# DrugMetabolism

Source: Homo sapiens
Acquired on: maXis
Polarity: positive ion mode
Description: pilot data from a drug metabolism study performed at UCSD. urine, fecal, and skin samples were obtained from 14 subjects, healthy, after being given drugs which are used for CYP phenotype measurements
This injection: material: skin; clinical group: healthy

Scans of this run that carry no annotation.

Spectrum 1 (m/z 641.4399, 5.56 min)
peak_mz <- c(99.066, 115.072, 117.084, 123.083, 133.082, 141.161, 157.100, 177.108, 194.107, 221.130, 244.169, 273.185, 296.233, 305.155, 311.292, 324.229, 345.198, 351.221, 393.307, 397.234, 411.152, 423.375, 425.316, 501.371, 505.342, 638.315, 638.424, 638.500, 638.589, 639.366, 639.436, 639.485, 639.516, 639.613, 639.913, 641.442)
relInt <- c(2, 3, 4, 3, 2, 2, 3, 3, 2, 3, 4, 3, 2, 3, 3, 2, 4, 2, 2, 2, 2, 3, 2, 2, 2, 2, 7, 6, 3, 3, 10, 8, 6, 2, 4, 100)

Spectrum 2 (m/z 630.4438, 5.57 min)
peak_mz <- c(81.024, 89.053, 99.076, 101.092, 115.070, 116.075, 117.087, 157.101, 175.130, 186.121, 189.113, 207.100, 215.143, 223.061, 233.170, 235.159, 244.162, 273.184, 275.162, 291.234, 302.206, 311.293, 337.099, 389.254, 407.375, 425.342, 425.382, 439.363, 444.367, 447.287, 448.293, 505.335, 621.407, 626.919, 627.445, 628.450)
relInt <- c(28, 20, 27, 16, 19, 16, 54, 25, 23, 100, 17, 21, 28, 17, 14, 14, 35, 43, 13, 19, 22, 20, 15, 20, 14, 21, 21, 24, 14, 23, 19, 20, 14, 17, 57, 46)

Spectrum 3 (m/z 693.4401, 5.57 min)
peak_mz <- c(89.053, 136.070, 165.078, 186.121, 191.109, 195.122, 199.092, 200.086, 265.165, 289.169, 293.187, 298.062, 306.261, 311.293, 312.297, 337.105, 349.217, 395.247, 415.233, 515.337, 653.238, 672.413, 680.501, 682.437, 682.949, 689.490, 689.532, 690.069, 690.451, 690.497, 690.961, 691.374, 691.460, 691.734, 693.442)
relInt <- c(5, 2, 2, 2, 4, 5, 2, 2, 2, 3, 2, 2, 2, 14, 4, 4, 2, 3, 2, 3, 2, 2, 2, 3, 3, 7, 2, 2, 6, 8, 10, 6, 19, 2, 100)

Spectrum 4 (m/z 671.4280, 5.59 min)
peak_mz <- c(147.095, 159.113, 165.107, 166.085, 178.109, 189.123, 230.150, 231.145, 261.106, 271.149, 279.963, 311.293, 355.273, 427.366, 430.069, 441.204, 451.136, 475.271, 519.143, 566.966, 653.466, 660.426, 665.451, 667.446, 667.505, 667.556, 667.789, 668.119, 668.452, 668.511, 668.575, 668.763, 668.904, 668.955, 669.463, 671.428)
relInt <- c(4, 3, 3, 3, 3, 3, 3, 3, 7, 3, 4, 10, 4, 3, 3, 3, 3, 3, 3, 2, 3, 4, 4, 3, 7, 4, 15, 6, 6, 14, 3, 4, 3, 5, 14, 100)

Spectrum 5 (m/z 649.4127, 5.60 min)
peak_mz <- c(87.036, 99.077, 101.086, 108.083, 115.074, 117.087, 118.093, 131.072, 133.084, 137.104, 175.131, 215.151, 222.124, 233.168, 234.841, 244.164, 262.197, 291.221, 311.294, 320.230, 333.205, 334.205, 337.103, 338.109, 351.214, 505.332, 638.409, 645.450, 645.483, 645.938, 646.449, 646.936, 647.326, 647.452, 647.528, 649.417)
relInt <- c(5, 3, 4, 4, 4, 6, 5, 3, 4, 6, 5, 5, 3, 6, 3, 3, 4, 4, 4, 4, 5, 5, 100, 19, 6, 4, 3, 4, 3, 5, 10, 4, 4, 12, 3, 68)

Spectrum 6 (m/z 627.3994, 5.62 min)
peak_mz <- c(101.087, 115.072, 129.083, 133.088, 137.103, 156.095, 157.097, 186.127, 197.087, 208.137, 214.135, 235.147, 243.158, 256.167, 311.293, 333.312, 388.260, 388.294, 413.178, 439.373, 441.324, 441.373, 597.750, 609.452, 613.344, 623.035, 623.906, 624.031, 624.344, 624.455, 624.923, 625.039, 625.355, 625.433, 625.488, 627.404)
relInt <- c(5, 14, 4, 7, 4, 8, 5, 6, 5, 9, 5, 4, 5, 5, 14, 4, 5, 5, 5, 5, 4, 6, 4, 5, 5, 6, 7, 67, 6, 8, 5, 11, 7, 16, 13, 100)

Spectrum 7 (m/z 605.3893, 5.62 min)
peak_mz <- c(81.063, 127.071, 145.099, 156.098, 165.133, 166.089, 175.078, 188.093, 233.171, 269.190, 290.228, 293.214, 311.291, 321.201, 337.105, 365.137, 365.183, 381.336, 411.334, 411.363, 429.372, 441.332, 569.459, 597.007, 601.796, 602.302, 602.429, 602.460, 602.865, 602.946, 603.072, 603.429, 603.473, 605.389)
relInt <- c(2, 4, 2, 2, 2, 3, 3, 2, 3, 3, 2, 3, 11, 3, 3, 5, 3, 2, 2, 7, 3, 3, 3, 2, 3, 3, 7, 10, 3, 2, 3, 18, 8, 100)

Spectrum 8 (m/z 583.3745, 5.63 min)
peak_mz <- c(107.040, 119.092, 133.082, 159.067, 177.109, 213.118, 232.132, 269.218, 298.167, 298.673, 307.093, 311.298, 312.294, 337.103, 413.355, 423.271, 483.374, 501.369, 551.463, 559.305, 563.449, 567.374, 567.462, 572.391, 572.882, 580.366, 580.396, 580.435, 580.614, 580.863, 580.895, 581.329, 581.404, 581.432, 583.374)
relInt <- c(1, 2, 7, 2, 3, 2, 2, 2, 2, 2, 1, 9, 2, 2, 1, 1, 2, 2, 2, 2, 2, 1, 1, 2, 2, 3, 4, 3, 2, 2, 2, 8, 5, 7, 100)

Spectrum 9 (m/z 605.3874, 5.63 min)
peak_mz <- c(87.041, 133.085, 135.039, 136.078, 144.076, 145.105, 195.156, 204.123, 214.004, 219.115, 233.168, 237.106, 246.157, 249.147, 251.129, 293.206, 298.271, 311.295, 331.215, 335.239, 347.175, 365.127, 377.198, 387.124, 393.351, 411.348, 412.363, 425.352, 430.415, 566.341, 602.459, 602.910, 602.985, 603.407, 603.447, 605.388)
relInt <- c(6, 4, 5, 4, 4, 4, 4, 3, 4, 3, 4, 4, 3, 4, 4, 5, 4, 15, 4, 4, 3, 4, 3, 3, 5, 6, 5, 3, 3, 4, 15, 7, 4, 13, 20, 100)

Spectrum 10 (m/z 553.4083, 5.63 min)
peak_mz <- c(85.101, 119.079, 125.048, 133.104, 134.084, 157.125, 177.160, 178.111, 189.117, 207.135, 209.159, 217.104, 223.132, 240.126, 257.104, 267.115, 277.226, 284.129, 298.353, 299.358, 307.232, 311.293, 371.223, 391.330, 401.194, 407.276, 411.313, 515.388, 550.380, 550.453, 550.628, 551.323, 551.390, 551.434, 551.636, 553.408)
relInt <- c(3, 2, 2, 2, 2, 4, 2, 2, 2, 7, 2, 7, 2, 2, 2, 3, 2, 2, 4, 2, 4, 4, 3, 2, 3, 2, 2, 2, 5, 7, 100, 9, 8, 3, 41, 86)

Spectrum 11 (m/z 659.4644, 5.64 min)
peak_mz <- c(81.025, 99.076, 117.086, 133.082, 157.116, 177.111, 186.121, 187.127, 195.052, 215.146, 233.173, 244.165, 247.825, 291.219, 302.207, 305.157, 305.869, 325.215, 333.321, 380.247, 389.260, 409.269, 438.293, 445.282, 447.296, 467.323, 505.335, 509.286, 554.872, 563.380, 621.419, 655.477, 656.079, 656.423, 656.482, 657.492)
relInt <- c(11, 7, 36, 7, 6, 8, 14, 7, 5, 6, 16, 10, 7, 6, 7, 10, 9, 6, 8, 11, 6, 9, 7, 6, 7, 6, 14, 6, 5, 8, 8, 5, 7, 8, 15, 100)

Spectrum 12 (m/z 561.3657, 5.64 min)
peak_mz <- c(102.065, 143.114, 162.055, 173.133, 191.154, 207.095, 207.132, 229.153, 251.120, 254.135, 267.157, 270.181, 282.309, 289.221, 296.772, 298.139, 305.081, 311.294, 312.300, 339.252, 362.199, 377.322, 386.306, 411.357, 412.355, 412.378, 423.303, 498.311, 557.832, 558.377, 558.435, 558.872, 559.388, 559.451, 559.584, 561.361)
relInt <- c(3, 2, 2, 3, 2, 4, 13, 2, 13, 2, 5, 2, 3, 3, 3, 5, 3, 14, 3, 3, 3, 3, 3, 5, 3, 3, 3, 3, 3, 4, 5, 2, 4, 7, 4, 100)

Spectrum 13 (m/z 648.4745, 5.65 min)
peak_mz <- c(87.039, 99.078, 108.081, 115.072, 117.087, 133.082, 137.104, 159.113, 166.125, 171.094, 175.130, 195.147, 204.155, 207.101, 221.113, 233.179, 234.183, 249.147, 291.195, 292.198, 309.223, 333.205, 335.183, 337.105, 338.108, 351.227, 367.267, 382.198, 483.344, 541.384, 577.312, 578.328, 621.420, 645.417, 645.472, 646.445)
relInt <- c(5, 6, 8, 6, 34, 4, 6, 3, 8, 3, 18, 4, 8, 4, 5, 10, 3, 5, 9, 5, 3, 4, 3, 100, 13, 3, 4, 4, 3, 3, 4, 3, 3, 6, 10, 4)

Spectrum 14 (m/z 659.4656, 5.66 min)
peak_mz <- c(99.075, 115.073, 117.087, 157.099, 157.118, 175.131, 177.113, 186.124, 215.148, 227.122, 233.174, 244.163, 273.186, 302.211, 305.158, 306.205, 309.223, 313.198, 331.211, 380.249, 389.251, 438.290, 447.305, 448.296, 467.309, 489.289, 505.331, 621.415, 622.419, 639.447, 641.440, 655.470, 656.464, 657.341, 657.492, 659.465)
relInt <- c(8, 11, 38, 15, 7, 32, 7, 49, 24, 5, 18, 20, 18, 12, 10, 5, 5, 6, 6, 9, 11, 5, 10, 6, 10, 6, 8, 12, 5, 8, 5, 6, 13, 5, 100, 26)

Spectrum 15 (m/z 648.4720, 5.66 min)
peak_mz <- c(87.039, 101.094, 108.081, 115.072, 117.088, 137.104, 157.115, 166.125, 173.126, 175.132, 176.134, 186.122, 195.803, 204.154, 207.101, 224.171, 233.172, 234.180, 249.145, 291.191, 291.719, 335.181, 336.190, 337.055, 337.105, 338.108, 349.261, 351.219, 563.398, 599.439, 644.931, 645.362, 645.431, 645.485, 646.413, 646.487)
relInt <- c(4, 6, 32, 7, 27, 21, 4, 14, 3, 32, 4, 4, 5, 9, 6, 5, 27, 3, 4, 17, 3, 10, 4, 4, 100, 12, 5, 8, 4, 3, 4, 4, 11, 14, 4, 6)

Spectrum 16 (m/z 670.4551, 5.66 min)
peak_mz <- c(117.087, 133.082, 141.020, 175.139, 181.098, 195.141, 253.849, 267.155, 271.188, 323.354, 348.708, 403.307, 407.206, 447.284, 503.336, 564.238, 633.498, 666.493, 667.358, 667.457, 667.510, 667.784, 667.955, 668.123, 668.184, 668.418, 668.444, 668.511, 668.658, 668.798, 670.455)
relInt <- c(3, 2, 2, 2, 2, 2, 2, 2, 2, 2, 2, 2, 2, 2, 2, 2, 2, 3, 2, 21, 12, 20, 4, 8, 3, 6, 6, 7, 2, 2, 100)

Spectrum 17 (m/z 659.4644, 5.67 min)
peak_mz <- c(81.025, 99.077, 101.090, 115.069, 117.087, 157.099, 157.121, 175.131, 186.124, 206.140, 215.144, 227.131, 233.175, 244.166, 273.189, 291.216, 302.207, 305.153, 305.872, 313.202, 383.207, 389.248, 401.219, 447.292, 448.299, 467.314, 467.809, 505.342, 563.373, 621.418, 639.439, 640.450, 656.438, 656.489, 657.490, 659.470)
relInt <- c(17, 18, 8, 7, 15, 17, 9, 16, 49, 6, 26, 9, 14, 29, 18, 11, 10, 8, 6, 7, 6, 11, 8, 11, 7, 8, 7, 17, 12, 11, 10, 6, 9, 8, 100, 24)

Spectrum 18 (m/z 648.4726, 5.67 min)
peak_mz <- c(87.038, 99.077, 101.088, 108.082, 115.070, 117.086, 118.090, 137.105, 157.121, 159.137, 166.126, 175.132, 176.135, 195.145, 204.152, 207.096, 233.172, 234.175, 249.149, 251.184, 262.197, 291.197, 333.202, 335.180, 337.104, 338.107, 350.203, 351.216, 352.215, 505.330, 563.373, 644.482, 645.452, 645.488, 646.454, 646.912)
relInt <- c(7, 19, 6, 32, 5, 35, 4, 21, 12, 4, 14, 47, 4, 6, 12, 5, 33, 5, 8, 7, 6, 17, 4, 9, 100, 15, 5, 16, 6, 4, 4, 4, 13, 14, 8, 6)

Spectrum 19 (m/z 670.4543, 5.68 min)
peak_mz <- c(117.085, 166.126, 195.108, 204.135, 233.173, 244.161, 287.198, 299.123, 325.225, 374.200, 456.316, 476.345, 481.324, 499.985, 505.334, 513.389, 659.975, 667.095, 667.336, 667.456, 667.510, 667.788, 667.837, 667.928, 668.124, 668.395, 668.498, 668.590, 668.828, 670.455)
relInt <- c(3, 2, 2, 1, 2, 2, 2, 1, 2, 1, 2, 2, 2, 2, 2, 2, 3, 1, 2, 19, 14, 11, 1, 2, 10, 2, 9, 2, 2, 100)

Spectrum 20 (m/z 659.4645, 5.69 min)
peak_mz <- c(81.025, 87.043, 99.076, 101.092, 115.068, 117.086, 118.091, 157.101, 175.130, 185.113, 186.121, 215.144, 227.128, 233.174, 234.181, 244.165, 247.830, 267.169, 273.185, 302.206, 305.159, 313.198, 331.738, 351.223, 380.241, 389.255, 438.282, 447.298, 467.306, 505.338, 554.371, 563.374, 621.408, 656.474, 656.935, 657.492)
relInt <- c(17, 5, 6, 8, 5, 29, 5, 19, 27, 7, 18, 21, 6, 14, 6, 32, 7, 5, 12, 5, 7, 5, 6, 6, 9, 11, 7, 12, 9, 12, 5, 10, 5, 7, 6, 100)

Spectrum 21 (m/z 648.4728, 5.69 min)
peak_mz <- c(79.061, 87.041, 100.080, 108.082, 115.071, 117.087, 118.089, 137.103, 157.119, 159.134, 166.125, 175.132, 176.135, 195.147, 204.154, 207.097, 233.173, 249.146, 262.193, 291.192, 292.197, 333.207, 335.182, 337.105, 338.106, 349.200, 349.264, 350.205, 351.213, 367.268, 382.197, 493.313, 644.435, 645.452, 645.491, 646.447)
relInt <- c(6, 8, 5, 31, 19, 53, 4, 40, 6, 5, 16, 60, 5, 15, 11, 11, 33, 17, 7, 20, 5, 5, 11, 100, 11, 5, 9, 7, 9, 9, 8, 5, 5, 15, 14, 9)

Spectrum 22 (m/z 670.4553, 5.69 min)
peak_mz <- c(101.089, 103.075, 117.085, 136.090, 143.104, 157.122, 166.124, 175.131, 176.135, 177.112, 244.159, 273.132, 273.183, 293.197, 311.302, 355.078, 389.264, 409.361, 487.330, 495.324, 505.338, 521.212, 659.463, 666.500, 667.376, 667.457, 667.511, 667.791, 667.944, 668.118, 668.400, 668.473, 668.514, 668.802, 668.947, 670.458)
relInt <- c(2, 2, 4, 1, 3, 1, 2, 3, 2, 2, 2, 1, 2, 1, 1, 1, 2, 2, 3, 2, 2, 2, 2, 3, 4, 25, 21, 14, 5, 9, 3, 11, 10, 5, 2, 100)

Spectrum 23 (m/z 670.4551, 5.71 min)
peak_mz <- c(103.073, 133.082, 159.116, 161.113, 203.081, 207.067, 215.144, 233.088, 291.198, 345.148, 389.248, 405.257, 414.779, 429.263, 505.331, 518.603, 522.285, 561.371, 624.636, 666.464, 667.115, 667.393, 667.454, 667.510, 667.794, 667.967, 668.123, 668.465, 668.798, 668.930, 670.455)
relInt <- c(2, 3, 2, 4, 2, 2, 2, 3, 4, 2, 2, 2, 2, 3, 2, 2, 2, 2, 2, 3, 2, 4, 32, 20, 29, 3, 16, 13, 3, 2, 100)

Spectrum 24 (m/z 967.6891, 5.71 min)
peak_mz <- c(87.038, 101.091, 117.085, 137.104, 157.118, 175.132, 195.146, 204.155, 233.173, 262.193, 289.200, 291.216, 320.736, 407.303, 493.345, 494.385, 963.610, 963.674, 963.741, 964.629, 964.675, 964.731, 965.674, 965.751, 967.689)
relInt <- c(1, 1, 1, 1, 1, 2, 1, 1, 1, 1, 1, 2, 1, 1, 1, 1, 1, 2, 2, 1, 1, 1, 3, 1, 100)

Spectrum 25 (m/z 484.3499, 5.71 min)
peak_mz <- c(81.026, 99.070, 99.113, 101.095, 115.074, 115.108, 117.087, 133.080, 135.102, 173.151, 175.136, 181.082, 181.124, 183.104, 185.131, 195.137, 209.116, 214.152, 231.186, 233.178, 243.174, 244.163, 249.200, 283.167, 289.240, 313.201, 367.269, 387.297, 427.310, 429.288, 435.315, 466.416, 481.368, 482.307, 482.378, 484.350)
relInt <- c(85, 12, 22, 37, 20, 97, 38, 18, 14, 100, 36, 12, 13, 12, 65, 14, 33, 21, 22, 18, 26, 12, 13, 16, 16, 12, 13, 24, 31, 32, 13, 16, 33, 23, 38, 32)

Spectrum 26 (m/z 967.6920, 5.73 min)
peak_mz <- c(115.074, 117.087, 137.104, 157.120, 175.129, 204.151, 233.175, 262.197, 291.215, 349.259, 963.734, 964.680, 964.754, 965.665, 965.755, 967.688)
relInt <- c(1, 1, 1, 1, 2, 1, 2, 1, 1, 1, 2, 1, 1, 2, 1, 100)

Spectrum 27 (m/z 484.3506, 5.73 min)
peak_mz <- c(81.025, 101.091, 107.065, 115.107, 117.087, 144.077, 163.110, 164.074, 173.152, 175.120, 185.139, 191.109, 207.130, 209.120, 214.151, 227.137, 231.191, 236.862, 274.177, 285.189, 290.083, 290.230, 291.244, 299.179, 311.220, 369.259, 370.269, 371.244, 421.349, 427.297, 429.290, 445.301, 465.357, 481.357, 481.430, 482.397)
relInt <- c(48, 13, 10, 63, 24, 10, 12, 10, 100, 19, 18, 10, 11, 19, 38, 10, 28, 11, 10, 11, 11, 13, 11, 12, 26, 12, 10, 21, 10, 14, 19, 12, 33, 35, 12, 29)

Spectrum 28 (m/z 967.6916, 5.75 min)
peak_mz <- c(99.076, 101.091, 102.098, 108.082, 115.072, 117.088, 137.102, 159.135, 166.131, 173.111, 175.131, 176.133, 200.105, 204.152, 207.098, 231.163, 233.176, 234.177, 262.197, 291.224, 349.259, 483.364, 529.352, 532.380, 533.386, 541.403, 715.522, 885.501, 963.688, 963.732, 964.610, 964.654, 964.708, 965.573, 965.661, 967.690)
relInt <- c(1, 1, 1, 2, 1, 4, 2, 1, 1, 1, 2, 1, 1, 1, 1, 1, 2, 1, 1, 1, 1, 1, 1, 1, 2, 1, 1, 1, 1, 2, 1, 1, 1, 1, 2, 100)

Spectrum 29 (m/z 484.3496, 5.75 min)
peak_mz <- c(81.025, 81.064, 97.092, 101.092, 115.111, 116.111, 117.086, 135.075, 140.110, 141.090, 173.071, 173.151, 174.143, 175.132, 177.165, 185.130, 187.145, 201.166, 214.149, 217.108, 231.194, 235.123, 243.178, 248.168, 285.099, 313.273, 326.153, 359.298, 369.280, 374.198, 445.318, 466.433, 467.352, 481.383, 482.301, 482.366)
relInt <- c(96, 19, 22, 44, 72, 32, 43, 39, 18, 21, 26, 76, 20, 41, 18, 60, 18, 22, 43, 36, 35, 26, 43, 18, 21, 20, 24, 19, 22, 21, 28, 20, 32, 100, 34, 85)

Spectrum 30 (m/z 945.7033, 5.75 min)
peak_mz <- c(99.076, 101.092, 115.109, 117.086, 133.085, 159.136, 173.151, 174.157, 215.168, 231.194, 232.197, 247.190, 289.240, 291.212, 335.185, 337.110, 347.282, 356.212, 418.798, 459.327, 460.313, 463.274, 465.340, 481.380, 485.368, 511.382, 528.818, 848.475, 941.497, 941.649, 942.515, 942.582, 942.637, 943.489, 943.634, 943.670)
relInt <- c(6, 17, 49, 17, 5, 8, 100, 11, 7, 33, 11, 7, 16, 13, 5, 6, 7, 5, 5, 7, 6, 9, 6, 6, 6, 9, 5, 6, 5, 18, 8, 6, 9, 6, 22, 20)

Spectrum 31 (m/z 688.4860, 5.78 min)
peak_mz <- c(81.025, 87.038, 101.092, 117.086, 157.116, 173.077, 175.130, 177.114, 186.122, 215.142, 217.102, 233.174, 235.161, 244.166, 273.186, 291.216, 302.205, 311.220, 313.202, 371.245, 389.252, 430.286, 441.380, 447.292, 505.332, 619.402, 621.419, 622.419, 684.926, 685.487, 686.495)
relInt <- c(19, 19, 30, 90, 34, 27, 51, 24, 100, 74, 16, 56, 17, 71, 40, 18, 20, 32, 28, 19, 20, 23, 15, 46, 28, 17, 16, 15, 17, 57, 40)

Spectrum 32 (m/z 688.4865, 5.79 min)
peak_mz <- c(81.021, 99.077, 115.072, 117.088, 118.090, 157.099, 157.121, 175.131, 177.121, 186.121, 206.137, 215.143, 221.131, 233.173, 244.163, 255.158, 273.188, 273.695, 321.243, 331.227, 389.253, 390.265, 447.296, 505.335, 506.342, 561.359, 563.376, 619.394, 621.420, 679.459, 685.446, 685.485, 685.517, 686.454, 686.498, 686.792)
relInt <- c(12, 19, 26, 63, 12, 57, 14, 34, 13, 100, 13, 41, 12, 25, 32, 22, 28, 15, 14, 14, 37, 11, 25, 44, 14, 10, 28, 9, 23, 29, 33, 35, 37, 17, 27, 10)

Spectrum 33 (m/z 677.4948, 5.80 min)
peak_mz <- c(87.039, 99.076, 101.093, 108.080, 115.072, 116.073, 117.087, 137.104, 146.112, 157.119, 166.125, 175.131, 176.136, 195.146, 204.153, 233.174, 234.172, 262.195, 273.212, 291.216, 309.219, 337.104, 338.112, 349.258, 365.137, 366.139, 425.313, 461.358, 483.357, 673.494, 673.524, 674.488, 675.382, 675.437, 675.472, 675.501)
relInt <- c(12, 5, 11, 26, 16, 7, 44, 22, 4, 10, 22, 52, 4, 9, 25, 21, 6, 6, 5, 10, 5, 39, 11, 4, 100, 15, 10, 4, 5, 4, 5, 9, 4, 7, 11, 12)

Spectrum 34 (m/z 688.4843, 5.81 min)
peak_mz <- c(81.024, 99.075, 101.093, 115.072, 117.088, 157.100, 175.132, 185.113, 186.123, 206.136, 214.135, 215.142, 233.172, 244.161, 273.186, 291.214, 302.208, 302.706, 313.198, 331.220, 360.252, 389.255, 445.275, 447.296, 448.290, 505.333, 506.346, 563.384, 564.389, 621.416, 679.465, 685.440, 685.495, 686.448, 686.522, 686.956)
relInt <- c(26, 19, 20, 35, 95, 74, 63, 22, 66, 16, 21, 100, 26, 75, 42, 32, 13, 20, 22, 15, 20, 30, 29, 66, 17, 50, 24, 25, 21, 36, 25, 49, 59, 29, 20, 32)

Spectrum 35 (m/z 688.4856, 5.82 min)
peak_mz <- c(81.025, 99.075, 101.092, 115.073, 117.087, 157.101, 157.118, 175.129, 185.115, 186.124, 214.136, 215.144, 233.175, 244.165, 273.186, 302.209, 302.710, 303.207, 331.211, 331.738, 387.229, 389.252, 390.253, 445.280, 447.297, 505.332, 563.373, 619.399, 621.417, 677.447, 679.459, 685.452, 685.527, 686.445, 686.499, 686.951)
relInt <- c(41, 30, 16, 40, 83, 31, 27, 46, 31, 100, 17, 83, 39, 24, 44, 21, 28, 15, 40, 16, 19, 38, 23, 14, 41, 41, 21, 15, 23, 16, 22, 29, 45, 25, 26, 15)

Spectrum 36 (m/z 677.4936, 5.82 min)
peak_mz <- c(79.059, 87.038, 99.076, 108.082, 115.071, 117.087, 137.104, 145.104, 150.101, 157.121, 159.137, 166.126, 175.131, 195.143, 195.169, 204.151, 215.160, 217.114, 224.173, 233.177, 262.193, 273.205, 291.217, 291.725, 309.227, 329.230, 337.104, 338.113, 349.256, 364.718, 365.136, 366.138, 367.271, 447.295, 674.454, 675.463)
relInt <- c(5, 10, 15, 31, 17, 38, 28, 4, 3, 12, 3, 20, 31, 4, 3, 14, 3, 4, 3, 44, 12, 3, 4, 4, 3, 4, 43, 4, 8, 3, 100, 18, 5, 3, 4, 8)

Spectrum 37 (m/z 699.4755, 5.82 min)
peak_mz <- c(97.099, 101.088, 103.070, 115.073, 131.071, 133.062, 151.086, 157.099, 175.132, 177.106, 186.119, 207.144, 244.177, 250.166, 263.235, 271.158, 273.220, 337.101, 349.186, 389.260, 398.249, 447.307, 571.355, 619.420, 627.380, 648.491, 666.794, 679.462, 696.421, 696.499, 696.561, 697.009, 697.104, 697.522, 697.966, 699.477)
relInt <- c(1, 2, 1, 2, 1, 1, 2, 3, 2, 1, 2, 2, 1, 1, 1, 1, 1, 3, 1, 2, 1, 1, 1, 2, 1, 1, 1, 2, 2, 4, 5, 2, 2, 7, 2, 100)

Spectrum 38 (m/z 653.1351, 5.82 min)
peak_mz <- c(81.027, 89.055, 101.091, 108.080, 115.071, 117.087, 137.105, 157.100, 157.118, 166.125, 175.131, 177.110, 186.123, 195.145, 195.804, 206.137, 215.148, 215.820, 224.170, 233.176, 253.847, 273.189, 291.218, 292.200, 293.202, 298.879, 337.104, 338.108, 339.117, 447.293, 505.333, 563.375, 649.491, 650.450, 651.420, 651.474)
relInt <- c(2, 2, 2, 14, 7, 8, 7, 2, 4, 4, 8, 2, 2, 5, 2, 2, 8, 2, 4, 6, 2, 2, 3, 2, 2, 2, 100, 13, 2, 4, 5, 2, 2, 3, 5, 4)

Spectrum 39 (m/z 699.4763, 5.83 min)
peak_mz <- c(93.065, 103.071, 115.066, 117.087, 156.088, 186.122, 204.153, 256.709, 329.189, 337.096, 337.142, 351.282, 358.064, 380.143, 389.248, 406.378, 425.381, 447.311, 473.310, 635.413, 651.057, 695.535, 696.446, 696.492, 696.936, 697.006, 697.462, 697.508, 697.564, 697.637, 697.836, 697.915, 699.476)
relInt <- c(1, 2, 3, 2, 1, 1, 1, 2, 2, 5, 1, 1, 1, 1, 2, 1, 1, 1, 2, 1, 2, 1, 4, 3, 2, 2, 7, 10, 3, 1, 1, 2, 100)

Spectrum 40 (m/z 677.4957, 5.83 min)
peak_mz <- c(81.065, 87.039, 99.077, 101.090, 108.081, 115.073, 117.084, 118.095, 133.079, 137.104, 157.121, 159.138, 166.123, 175.131, 195.145, 204.154, 231.159, 233.172, 234.176, 262.195, 291.210, 292.235, 309.225, 337.107, 338.111, 365.136, 366.139, 563.359, 673.509, 673.960, 674.424, 674.489, 674.527, 674.949, 675.426, 675.478)
relInt <- c(3, 12, 6, 7, 19, 13, 15, 4, 4, 22, 12, 3, 6, 33, 4, 21, 6, 26, 8, 6, 5, 3, 6, 46, 9, 100, 21, 4, 3, 3, 5, 8, 8, 4, 8, 11)
